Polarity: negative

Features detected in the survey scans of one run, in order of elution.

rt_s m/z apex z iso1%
994 169.871 1.3e1 - -
994 709.541 9.1e0 - -
994 261.809 8.1e0 - -
994 485.641 7.1e0 - -
995 325.174 2.4e1 - -
995 926.214 2.2e1 - -
995 156.888 1.9e1 - -
995 236.807 1.8e1 - -
996 198.859 3.1e1 - -
996 283.775 2.1e1 - -
996 382.701 1.7e1 - -
996 214.853 5.1e0 - -
997 381.697 1.8e1 - -
997 717.553 1.0e1 - -
997 258.802 9.1e0 - -
997 168.981 7.1e0 - -
998 385.694 2.6e1 - -
998 806.165 7.1e0 - -
998 171.870 6.4e0 - -
999 806.592 2.7e1 - -
999 399.689 2.0e1 - -
999 197.849 1.6e1 - -
999 202.947 5.1e0 - -
1000 156.893 2.6e1 - -
1000 485.267 2.1e1 - -
1000 270.775 9.5e0 - -
1000 271.222 5.1e0 - -
1001 259.808 9.1e0 - -
1002 397.213 2.8e1 - -
1002 144.919 2.7e1 - -
1002 645.510 1.6e1 - -
1002 386.708 1.1e1 - -
1002 222.836 1.1e1 - -
1004 178.840 2.7e1 - -
1004 419.002 2.6e1 - -
1004 202.854 2.0e1 - -
1004 142.886 1.6e1 - -
1004 311.159 1.4e1 - -
1004 927.215 1.0e1 - -
1005 593.142 8.7e0 - -
1006 325.178 2.4e1 - -
1006 235.811 9.1e0 - -
1007 258.974 2.4e1 - -
1007 645.517 1.7e1 - -
1007 760.607 1.2e1 - -
1007 300.770 1.0e1 - -
1008 144.884 3.1e1 - -
1008 146.893 1.7e1 - -
1008 360.710 1.6e1 - -
1008 176.838 1.2e1 - -
1008 125.926 8.1e0 - -
1009 218.824 2.3e1 - -
1009 646.519 1.5e1 - -
1009 419.994 9.1e0 - -
1009 469.272 8.1e0 - -
1010 167.872 1.4e1 - -
1010 339.190 9.8e0 - -
1011 234.814 2.2e1 - -
1011 228.848 1.1e1 - -
1011 669.449 7.3e0 - -
1011 720.563 7.2e0 - -
1012 169.873 1.9e1 - -
1012 178.837 1.8e1 - -
1012 715.153 1.7e1 - -
1012 270.777 9.1e0 - -
1012 171.879 6.1e0 - -
1013 1001.213 1.3e1 - -
1013 767.584 5.1e0 - -
1014 116.091 1.5e1 - -
1014 299.765 1.2e1 - -
1014 180.987 8.1e0 - -
1015 169.983 1.6e1 - -
1015 486.271 1.2e1 - -
1015 668.503 6.1e0 - -
1016 169.877 1.1e1 - -
1016 478.998 5.1e0 - -
1017 164.892 1.4e1 - -
1018 926.216 3.0e1 - -
1018 190.882 1.3e1 - -
1019 381.700 1.8e1 - -
1019 185.859 1.7e1 - -
1019 425.085 1.7e1 - -
1019 220.818 1.0e1 - -
1019 248.822 6.1e0 - -
1020 645.515 2.5e1 1 63
1020 759.605 2.2e1 1 45
1020 116.803 5.1e0 - -
1021 692.519 2.4e1 - -
1021 216.850 2.1e1 - -
1021 717.555 1.5e1 - -
1022 1001.232 1.3e1 - -
1022 399.700 1.0e1 - -
1022 227.125 4.1e0 - -
1023 114.932 1.6e1 - -
1023 789.195 1.4e1 - -
1023 130.990 1.3e1 - -
1023 667.501 1.2e1 - -
1024 258.977 3.1e1 - -
1024 102.931 2.0e1 - -
1024 268.775 1.3e1 - -
1024 245.815 1.0e1 - -
1024 146.956 5.1e0 - -
1025 219.979 2.9e1 - -
1025 144.916 2.7e1 - -
1025 218.822 2.4e1 - -
1025 718.558 1.6e1 - -
1026 485.269 2.9e1 - -
1026 164.889 1.7e1 - -
1026 136.887 1.6e1 - -
1026 116.881 7.1e0 - -
1027 178.840 2.5e1 - -
1027 144.880 2.2e1 - -
1027 737.558 1.2e1 - -
1027 140.893 6.0e0 - -
1028 465.303 1.7e1 - -
1028 833.156 6.1e0 - -
1029 764.547 3.0e1 - -
1029 156.892 1.8e1 - -
1029 179.006 1.1e1 - -
1029 168.982 1.0e1 - -
1029 113.985 9.1e0 - -
1029 115.868 7.5e0 - -
1029 196.999 6.1e0 - -
1029 146.956 5.1e0 - -
1031 823.524 1.9e1 - -
1031 171.868 5.1e0 - -
1032 142.878 1.4e1 - -
1032 717.563 1.4e1 - -
1032 684.435 9.1e0 - -
1032 190.877 8.1e0 - -
1032 148.900 5.1e0 - -
1033 805.177 1.9e1 - -
1033 806.206 9.0e0 - -
1033 466.292 7.1e0 - -
1034 765.570 2.0e1 - -
1034 218.819 1.9e1 - -
1034 637.139 1.6e1 - -
1034 158.888 1.6e1 - -
1034 167.869 1.5e1 - -
1035 144.920 2.7e1 - -
1035 118.924 1.6e1 - -
1035 169.871 1.2e1 - -
1035 125.926 1.1e1 - -
1035 790.205 1.1e1 - -
1035 220.812 8.1e0 - -
1035 371.244 6.1e0 - -
1036 807.605 3.0e1 - -
1036 142.883 1.7e1 - -
1036 339.189 1.6e1 - -
1036 161.885 1.5e1 - -
1036 135.893 1.1e1 - -
1037 265.141 1.8e1 - -
1037 185.858 9.6e0 - -
1038 325.179 2.1e1 - -
1038 368.967 1.8e1 - -
1038 196.999 9.1e0 - -
1039 132.918 2.1e1 - -
1039 145.894 7.2e0 - -
1040 759.601 2.5e1 - -
1040 789.199 1.7e1 - -
1040 100.967 8.2e0 - -
1041 190.885 1.2e1 - -
1041 118.920 1.1e1 - -
1041 517.117 1.1e1 - -
1042 425.099 1.8e1 - -
1042 724.584 7.1e0 - -
1042 146.962 5.1e0 - -
1043 219.976 2.5e1 - -
1043 102.928 2.2e1 - -
1043 186.882 7.1e0 - -
1043 457.321 5.1e0 - -
1045 243.816 1.0e1 - -
1045 811.131 9.1e0 - -
1047 126.903 2.5e1 - -
1047 667.491 2.4e1 - -
1047 265.137 2.1e1 - -
1047 135.899 1.0e1 - -
1047 268.777 1.0e1 - -
1048 161.890 2.4e1 - -
1050 144.883 2.4e1 - -
1050 645.515 2.3e1 - -
1050 311.160 1.7e1 - -
1050 822.607 1.3e1 - -
1050 486.267 1.2e1 - -
1051 146.892 1.5e1 - -
1051 593.141 1.5e1 - -
1051 218.821 1.1e1 - -
1051 685.155 1.0e1 - -
1052 789.190 2.4e1 - -
1052 425.091 2.1e1 - -
1052 158.886 2.1e1 - -
1052 270.775 1.5e1 - -
1052 653.489 9.1e0 - -
1053 160.889 2.9e1 - -
1053 159.889 2.4e1 - -
1053 465.291 2.1e1 - -
1053 156.889 1.8e1 - -
1053 180.982 1.3e1 - -
1053 143.890 1.0e1 - -
1053 125.923 8.1e0 - -
